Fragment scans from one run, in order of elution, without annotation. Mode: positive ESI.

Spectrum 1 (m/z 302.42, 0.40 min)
245.0155 100
285.0703 51
284.0969 37
227.2077 31
246.1199 30
260.1050 27
213.0385 26
242.8390 24
228.2678 24
216.0573 17
211.9250 17
171.0148 16
259.1563 16
273.0889 16
248.1513 14
258.3262 14
244.2431 12
218.2273 12
214.1229 11
191.2244 11
241.9352 11
112.1462 11
233.2182 10
166.1214 9
231.8759 9
231.1333 8
257.1723 8
205.0127 8

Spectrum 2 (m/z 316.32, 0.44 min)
298.9126 100
297.9958 80
244.9772 52
270.9958 42
247.9534 38
258.1334 37
170.1089 37
272.9728 36
244.1233 33
202.9187 30
164.9650 29
289.0605 29
272.0673 24
297.0157 22
246.0789 19
279.0952 17
242.1527 15
257.0813 14
289.8431 12
288.2910 12
266.0883 11
177.0553 11
219.0839 10
231.1777 10
286.2024 10
270.1357 9
305.9185 9
256.0605 9

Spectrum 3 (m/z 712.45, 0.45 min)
587.5801 100
588.5662 29
693.0553 25
437.9161 18
652.4811 18
582.1294 18
693.9308 9
669.5685 8
406.1555 7
668.6917 7
666.8503 7
694.8925 7
372.0531 6
667.6627 5
582.9756 5
624.8844 5
403.9807 4

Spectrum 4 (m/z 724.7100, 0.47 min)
666.5266 100
599.6187 34
600.6895 28
601.6971 22
542.5441 13
665.5016 11
577.5669 7
681.4054 6
578.5714 5

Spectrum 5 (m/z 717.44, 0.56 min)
699.1389 100
657.3923 81
700.2186 46
658.3267 44
588.1375 27
697.9906 18
670.9838 15
674.5057 14
629.5284 14
646.9941 13
649.9094 13
673.4435 12
534.4570 11
656.1323 11
571.3186 10
632.6868 10
648.7291 10
569.1506 10
388.1920 10
390.1282 10
421.8105 9
665.2632 9
626.1583 9
627.3678 8
432.4575 8
659.5013 7
638.7144 7
366.1580 7

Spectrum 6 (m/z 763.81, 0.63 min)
719.3785 100
720.4307 37
621.6486 33
703.3246 22
721.5754 16
704.5322 14
622.6404 13
705.5283 12
744.4065 11
506.4396 10
639.6243 9
480.4833 9
402.3923 9
745.5337 6
623.5601 5
441.4323 5
497.3233 5
731.8541 5
677.6257 5
640.8107 4
507.4648 4

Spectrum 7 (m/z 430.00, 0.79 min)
384.2168 100
383.1802 99
412.2575 74
369.3541 33
411.2007 30
385.1995 29
387.2661 29
204.0426 28
354.9625 26
400.1508 21
386.1134 19
362.1559 19
326.9193 18
332.1783 18
367.7032 16
317.0034 16
413.3681 16
185.9666 15
191.1874 14
180.9556 14
282.2512 14
340.1648 13
341.0043 13
226.8181 13
223.0752 12
381.9491 12
299.0737 12
392.3182 11

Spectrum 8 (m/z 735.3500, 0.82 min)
716.0548 100
716.9745 52
718.0270 41
688.4654 30
605.3002 29
699.2004 20
691.6536 19
587.0553 16
480.5462 16
667.0005 15
606.5038 15
700.0521 14
608.2043 14
572.9740 13
700.9146 13
698.0074 13
645.1571 13
645.9504 11
689.4772 11
675.0327 11
676.8969 11
589.5964 10
592.1765 10
690.5541 10
477.3259 10
604.0674 10
677.9020 10
621.9514 9

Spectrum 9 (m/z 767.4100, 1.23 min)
723.4491 100
510.2743 40
725.6375 39
512.1605 38
465.1513 20
707.2521 18
463.1864 17
694.0187 16
643.3987 16
511.3978 15
748.3840 15
709.1031 13
679.3007 13
705.8106 12
724.4696 12
709.9830 12
437.3313 12
481.3524 11
421.3969 11
692.3573 10
482.2389 10
683.0089 10
710.9347 9
485.3870 9
428.4683 9
642.3566 9
622.6893 9
708.1276 9

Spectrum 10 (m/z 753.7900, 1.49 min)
695.4694 100
571.6689 39
694.6745 37
693.5081 29
496.3122 10
569.5595 9
709.4379 8
629.5961 8
570.8491 6
549.6443 6
628.5781 6
497.2979 6
692.8839 4

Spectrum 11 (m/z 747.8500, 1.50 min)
687.3602 100
703.4946 39
688.4784 39
463.2523 28
564.5636 20
705.6577 14
704.6134 14
622.5238 12
649.6854 11
605.5776 11
728.5875 10
729.6674 9
623.6555 8
464.3031 8
700.9809 8
563.4486 7
659.4042 7
465.2473 7
462.2184 6
689.6346 6
730.4775 6
660.4298 6
661.2556 5

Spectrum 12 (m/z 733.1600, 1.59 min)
673.4435 100
714.6439 64
715.6731 53
672.7564 53
700.4128 47
476.5273 45
691.4458 34
647.7594 32
686.0513 31
592.5005 31
688.4888 31
478.4168 29
603.9400 29
477.4911 27
618.0170 27
687.2294 26
448.1166 25
701.5370 25
413.3365 24
587.0295 23
689.7178 23
450.3328 22
549.5015 21
674.4648 20
689.1034 20
475.4921 20
496.3561 18
619.1542 18

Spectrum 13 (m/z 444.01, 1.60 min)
399.3080 100
400.3441 40
413.2833 15
401.2958 6
414.2851 5
415.3305 5

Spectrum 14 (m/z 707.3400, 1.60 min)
663.4156 100
688.7961 87
647.6493 76
675.5322 57
661.6959 54
422.1889 51
591.0941 51
664.4482 49
478.5338 48
607.7263 42
674.8852 37
681.6928 34
564.6567 33
451.2992 32
394.2545 31
423.4975 29
608.7089 28
574.2287 27
552.5016 26
435.3106 26
452.5046 26
496.0147 25
619.3000 25
465.2238 25
603.9866 25
673.7487 25
592.3204 24
660.7429 24

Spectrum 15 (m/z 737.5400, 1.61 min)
613.5995 100
480.3004 52
677.4265 51
693.6144 33
718.5099 29
452.3311 20
415.3610 17
481.3303 13
678.5018 13
719.4207 10
612.5814 10
694.5269 10
479.5342 8
553.0830 7
679.5740 7
704.5392 7
705.5027 6
497.3090 6
453.4671 6
595.9763 6
649.4786 6
690.3607 5
458.3993 5
692.8195 5
436.7304 5
437.5125 5
701.7533 4
438.4813 4

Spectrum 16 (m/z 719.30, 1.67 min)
463.2573 100
671.9749 79
659.2737 78
672.9963 70
700.9705 65
699.9772 64
675.3365 60
660.2024 59
677.4543 58
702.0912 54
437.3109 54
661.1348 53
658.0322 41
649.8040 37
650.7838 36
674.0292 36
435.3416 34
436.2148 33
631.3379 33
703.0822 28
595.5143 27
676.3583 25
662.0856 24
621.5791 22
464.3367 22
633.4003 21
651.7854 19
645.8104 18

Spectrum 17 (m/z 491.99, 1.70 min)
446.0341 100
433.1778 93
474.1640 80
475.1228 75
446.9406 68
444.9606 62
425.0459 59
473.2157 54
423.9759 45
422.9232 35
432.1002 34
449.0208 33
434.0970 24
465.0068 22
462.6949 20
463.5554 18
448.3405 18
431.1078 15
435.1695 15
420.0724 14
420.8051 14
380.9866 14
430.1693 14
408.0994 12
393.1713 11
443.0089 11
418.9330 10
379.0262 10

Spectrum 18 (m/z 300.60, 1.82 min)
272.1079 100
212.1665 53
245.1756 32
211.1188 31
226.1894 28
283.1010 25
271.0648 23
233.0559 22
255.1634 18
273.1332 16
223.9792 12
224.9856 12
282.1293 10
213.0663 8
232.0428 7
237.2342 6
284.0691 6
229.0760 4

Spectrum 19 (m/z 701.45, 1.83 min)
643.3472 100
519.5048 28
642.3142 26
684.3220 26
641.3585 23
655.9545 19
683.1630 17
682.1268 12
633.9512 10
578.4661 9
634.9299 9
653.9567 8
654.8920 8
615.2562 7
632.9415 7
577.4785 7
639.7542 6
631.8712 6
657.5541 5
685.1892 5
517.5341 5
656.7663 5
518.4628 4
658.4683 4

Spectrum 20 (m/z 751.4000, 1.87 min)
732.7423 100
733.8888 48
706.1051 43
705.1690 43
682.8873 42
627.5261 42
707.8278 38
663.2790 37
691.1902 35
707.1593 33
494.3568 33
683.9803 33
480.2201 25
588.6241 25
605.4178 21
731.9082 19
522.5573 19
570.7092 19
667.0887 18
682.0222 18
679.8801 17
704.2899 17
693.3280 16
679.0275 16
466.4096 15
692.2585 15
694.0737 14
669.0126 13

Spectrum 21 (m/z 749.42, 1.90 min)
689.4500 100
730.4832 88
705.5481 81
661.3817 52
464.3201 39
680.8378 36
702.1808 27
688.7843 27
702.9147 27
731.5063 23
603.5779 19
492.3326 19
706.6249 17
625.4736 17
704.7660 17
680.0955 16
690.9264 16
463.3551 15
493.4039 13
681.8782 13
479.3192 12
624.4788 11
451.4368 11
437.3541 11
565.4286 11
729.7853 11
660.6470 10
622.6357 10

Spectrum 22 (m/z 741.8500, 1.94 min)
617.5554 100
616.5780 85
683.4260 58
682.4384 52
681.4608 32
618.6191 20
559.5521 13
697.4865 10
558.5443 10
643.5771 9
723.4773 9
722.5034 8
696.3212 7
615.5131 7
557.5613 7
695.4103 6
724.3671 6
672.8280 5
698.4216 5
673.8153 5
694.7838 4

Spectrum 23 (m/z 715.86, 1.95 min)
655.3774 100
590.5684 30
656.4086 20
657.4058 15
531.5461 14
591.6227 14
697.6241 9
696.5177 7
646.9122 7
698.9275 6
668.8635 6
616.6071 4
532.5729 4

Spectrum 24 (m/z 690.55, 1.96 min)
631.3933 100
672.8856 58
630.4136 44
644.0678 40
645.0705 40
671.3564 28
622.0446 27
647.2843 24
622.9702 22
672.0358 22
632.4317 21
643.1515 19
673.7727 18
646.0787 16
507.3291 16
629.4039 15
603.4614 13
621.1105 11
633.5782 11
618.8147 11
565.4180 10
567.4933 8
465.4709 8
506.4836 8
604.6433 7
545.6210 7
601.0800 7
509.2186 7

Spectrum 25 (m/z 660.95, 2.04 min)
602.3431 100
601.3253 88
642.9237 52
615.0372 50
616.0157 42
644.2821 35
643.5931 34
592.9211 30
593.9086 28
642.0339 26
537.4249 25
591.8789 25
481.3390 22
477.3022 19
614.0870 19
617.2028 19
575.4745 19
619.4375 18
618.2911 18
600.1909 15
478.3041 15
632.0549 14
588.1055 11
465.2459 11
548.8072 11
517.4636 10
536.6061 10
603.7720 10

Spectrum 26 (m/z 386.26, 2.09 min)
287.1973 100
369.0608 57
340.0029 37
340.9731 36
368.1308 35
367.1429 32
338.9159 27
288.1341 21
319.1160 18
273.1414 12
327.1531 9
326.2354 9
313.1111 8
318.0351 8
359.0225 8
356.8936 8
317.1387 8
314.0591 8
329.1976 7
343.0705 7
289.2216 7
171.0431 7
274.1484 7
325.2308 6
357.8734 6
315.1489 6
263.1302 5
285.2897 5

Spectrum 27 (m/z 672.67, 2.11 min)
613.3856 100
614.4314 77
655.1176 40
626.9195 37
549.4547 26
654.0709 26
627.9610 23
604.9486 21
489.4491 20
625.8962 19
629.6270 18
655.9972 16
490.5761 14
605.9816 12
603.9962 12
653.2379 10
612.2327 10
600.8384 8
637.0779 7
547.2339 7
643.6176 6
599.8845 6
622.6675 6
548.2921 6
591.0149 5
527.1931 5
615.9016 5
603.1997 5

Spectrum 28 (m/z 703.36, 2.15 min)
645.4014 100
644.3865 35
657.9078 33
685.7272 32
686.6353 24
643.3643 21
684.8794 21
521.4252 21
656.9668 17
683.9027 14
634.9868 14
635.9069 14
520.3636 11
579.3827 11
633.8214 11
660.0599 10
391.3616 9
390.3758 8
636.7867 8
447.5101 8
655.9431 8
606.7326 7
364.3988 6
475.4938 5
659.0116 5
589.7795 5
646.2603 5
660.8810 5

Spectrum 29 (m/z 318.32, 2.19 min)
274.1537 100
287.1638 65
275.0927 47
301.2197 32
256.2445 22
259.1562 21
272.9599 15
257.2282 15
289.1552 10
299.1650 9
288.0513 9
300.1324 9
240.8592 9
283.0902 8
290.8878 7
304.3182 7
247.2108 7
303.1359 6
290.0531 6
271.7505 6
277.1248 5
263.1639 5
302.2306 5
261.1115 5
260.1546 5

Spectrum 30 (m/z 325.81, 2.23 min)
307.1526 100
308.1543 80
279.2740 78
281.2346 59
186.1978 52
215.1710 48
283.1352 46
282.2325 46
293.2120 38
233.1622 34
198.8781 31
309.2556 31
270.2573 27
187.2102 25
228.2455 24
251.2901 24
255.0096 24
210.9549 23
289.0033 23
229.1967 22
250.2606 22
271.1884 21
268.2050 21
181.0132 21
247.1592 20
269.0337 19
265.1797 19
267.2266 19

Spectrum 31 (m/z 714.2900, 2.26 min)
589.5044 100
588.5345 77
695.3926 53
696.7208 24
655.3047 24
667.8755 22
654.3221 21
670.5497 19
669.1691 19
647.0284 18
646.0156 17
697.4519 17
656.0575 16
667.0472 15
653.5256 14
657.1339 12
644.9672 11
590.4592 9
694.4453 9
615.5414 9
587.5188 9
437.2917 8
530.8907 8
614.6686 7
629.9208 7
712.7662 7
641.8757 7
671.5294 7

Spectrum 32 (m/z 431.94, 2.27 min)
413.1219 100
384.9897 65
414.0302 52
363.1452 45
387.0113 44
415.0896 35
388.0301 26
360.0658 20
388.9310 20
372.9967 18
359.1294 17
364.1899 17
403.9935 16
386.0514 16
372.0130 16
362.3960 13
402.9221 12
333.1531 11
402.0680 10
370.1912 10
392.9531 10
351.4034 10
311.2209 9
346.1613 9
401.1574 9
273.1727 8
307.0206 8
376.2088 8

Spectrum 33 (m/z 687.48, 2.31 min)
627.2905 100
668.2292 94
669.2053 77
619.0107 63
629.5969 56
640.0237 51
670.2899 48
641.0142 45
562.6467 41
671.0157 35
561.1181 33
637.8347 31
641.9489 28
644.6968 28
626.0643 27
642.6648 26
600.9906 26
617.9797 25
563.6038 22
437.1366 22
600.3161 21
616.1885 20
604.3551 19
643.4347 18
540.5485 18
603.1098 18
585.5073 18
651.1165 18

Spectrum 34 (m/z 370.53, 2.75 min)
324.3676 100
325.3714 42
339.3914 19
293.2854 12
292.2573 7
337.3382 6
353.2071 5
351.2882 5
326.3814 5
329.3873 5
291.2916 5
268.3005 4
352.3799 4
328.7378 4
354.9126 4

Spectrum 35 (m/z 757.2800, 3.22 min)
697.4884 100
698.4548 31
573.6375 21
696.7668 17
574.6702 8
551.6302 4

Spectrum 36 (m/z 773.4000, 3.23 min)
713.4750 100
729.4817 24
714.4329 22
589.3311 9
712.5256 5

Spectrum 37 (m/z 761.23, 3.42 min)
478.3682 100
503.4674 91
729.6119 90
517.5090 85
575.6945 84
504.4283 76
700.3887 75
522.4210 74
619.4878 69
701.5146 63
751.4200 60
727.6908 54
531.3875 54
497.5385 47
496.5437 47
750.2526 42
505.3979 42
577.4408 41
740.7963 41
742.6957 41
479.4106 40
717.4554 36
718.6866 32
728.5387 32
714.2919 31
587.7380 31
344.3575 30
490.5081 30

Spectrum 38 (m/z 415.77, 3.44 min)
302.2096 100
303.2104 54
301.2171 49
372.2175 15
371.1984 14
397.4503 14
171.0754 12
337.1490 11
189.0337 8
398.3092 8
172.0732 6
190.0866 5
327.0968 5
304.2681 5
383.2744 5
297.3304 4

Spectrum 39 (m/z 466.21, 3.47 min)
381.3521 100
323.3158 95
387.3053 82
447.3550 80
385.3396 59
375.2535 56
340.8296 54
420.7188 53
393.4102 49
317.2324 41
379.2860 38
313.2745 33
394.3911 32
352.2928 30
419.2314 29
293.2545 29
422.9588 28
448.5107 27
321.2924 27
365.1572 26
405.3546 26
456.4967 26
408.0568 25
223.1550 24
453.5482 24
291.1696 24
351.3331 22
396.8112 22

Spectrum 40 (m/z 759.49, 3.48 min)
699.5879 100
698.8169 23
700.6049 16
714.5720 13
503.4673 12
742.1644 12
575.4601 11
727.4474 11
504.3751 11
731.0211 10
716.6803 9
715.6837 9
712.7056 8
502.5339 8
617.5072 8
740.5052 7
478.4762 7
531.4247 7
726.3322 7
505.5081 7
481.4364 6
553.8604 5
428.4497 5
563.6158 5
472.4333 5
520.5298 5
585.3729 5
728.6443 5

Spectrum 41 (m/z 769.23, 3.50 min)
709.5558 100
627.4972 61
725.4989 45
751.1510 14
726.5088 9
485.4124 8
750.0493 7
465.4277 7
736.6812 7
543.5649 6
585.4047 6
563.5908 5
710.4598 5
741.4760 5
512.4678 5
732.4709 4
746.5472 4

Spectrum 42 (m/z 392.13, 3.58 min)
149.0857 100
279.0324 39
167.0638 25
260.8031 12

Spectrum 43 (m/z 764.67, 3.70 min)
731.5958 100
720.4456 35
623.5400 32
479.3703 29
622.3453 23
506.3995 22
507.5774 18
493.4607 16
465.2212 13
480.3229 12
747.4210 12
745.4996 12
639.6520 12
447.3788 10
704.6796 10
443.3838 9
719.7604 9
481.1751 9
732.4246 9
665.6777 9
617.8883 9
463.4329 8
508.5851 8
521.5627 8
478.5475 8
442.4457 8
483.4580 7
721.5886 7

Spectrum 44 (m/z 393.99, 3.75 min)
295.3498 100
375.2531 35
281.1893 24
279.2628 15
361.3773 15
305.2760 13
349.3374 10
335.2095 9
251.2194 9
376.1973 8
320.9539 8
347.2478 8
363.1178 7
376.9732 7
365.2433 6
333.0399 6
297.2492 6
280.2081 6
303.0903 5
225.1118 5
275.1259 5
289.3466 5
265.8370 5
379.2881 5
183.2357 4
367.3930 4
265.1844 4
351.1586 4

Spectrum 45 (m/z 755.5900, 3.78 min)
695.3956 100
696.4171 31
571.5424 22
572.5402 14
613.5543 11
697.5221 10

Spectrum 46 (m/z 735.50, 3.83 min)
478.5549 100
549.6512 47
703.5612 38
702.6226 36
689.1237 29
497.5061 23
496.5269 22
466.9181 15
716.5654 15
606.4838 12
552.1605 12
451.5337 12
621.1429 11
551.2515 11
279.2625 10
632.1171 9
492.2260 9
481.1312 8
615.6098 8
523.2065 7
465.1142 7
611.3984 7
477.2587 7
460.3980 7
717.7723 7
575.5790 6
463.5270 6
711.1040 6

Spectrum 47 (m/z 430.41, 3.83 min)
411.4154 100
383.1919 92
317.3063 74
371.3180 66
398.9223 54
359.4204 50
341.2669 48
413.2455 45
358.6816 45
370.3953 39
401.3179 38
373.4399 36
384.7855 36
397.4194 35
374.3416 35
287.0661 35
420.7632 31
259.1803 31
272.9390 31
201.0804 30
208.1375 30
205.0638 29
342.3396 27
414.2098 26
233.0343 26
351.2913 26
365.8149 24
400.1297 22

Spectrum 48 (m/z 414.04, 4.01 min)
301.1926 100
302.1653 15
189.1077 10
170.9392 9

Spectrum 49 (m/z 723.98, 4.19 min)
599.6248 100
681.5333 41
600.7089 39
679.3413 32
690.5421 32
663.4185 29
364.2253 28
467.0245 15
581.4194 15
691.6676 15
577.6411 14
664.4904 13
665.4734 11
692.6013 10
598.9141 9
421.1340 9
412.3591 9
704.1792 9
649.3276 8
705.6277 8
442.3571 7
362.3004 7
706.5828 7
680.3366 7
688.6653 7
677.3450 7
704.9850 6
688.0544 6

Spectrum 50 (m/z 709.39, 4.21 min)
585.4819 100
662.9039 98
675.5671 82
649.1853 70
665.4115 69
651.1672 68
690.1915 65
563.4145 65
691.5658 61
676.6362 58
637.2388 58
640.9849 54
649.9064 48
677.7881 46
453.3330 44
622.5685 44
634.9960 43
566.4694 43
653.0858 41
666.3864 39
692.4255 39
659.2219 39
673.1761 39
686.2313 38
667.4399 38
690.8297 38
593.5997 34
572.6879 33

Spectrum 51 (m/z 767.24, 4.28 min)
625.3774 100
707.5094 95
748.7041 83
708.5890 74
478.5535 64
723.3828 57
743.5331 47
642.4617 37
481.7462 32
457.3529 32
755.5223 31
510.2657 31
698.9712 30
734.6699 29
724.9175 27
719.8207 26
749.8744 26
693.3035 26
501.5321 24
638.2899 24
696.1099 24
710.0297 22
640.7114 22
677.0815 21
626.4938 21
643.5114 20
631.7932 19
498.4391 18

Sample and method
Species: Mus musculus
MS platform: LTQ FT
Study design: Mouse embryo tissue sections at embryonic day 12.5 or 15.5 were analysed by nanoDESI mass spectrometry with data-dependent MS/MS. Different embryonic regions (spinal cord, motor pool, limb, abdomen, trunk) and solvents were sampled, covering phospholipids and small metabolites.
Time: embryonic day 12.5
Material: motor pool tissue section
Dataset: mouse embryo tissue section nanoDESI data dependent collection
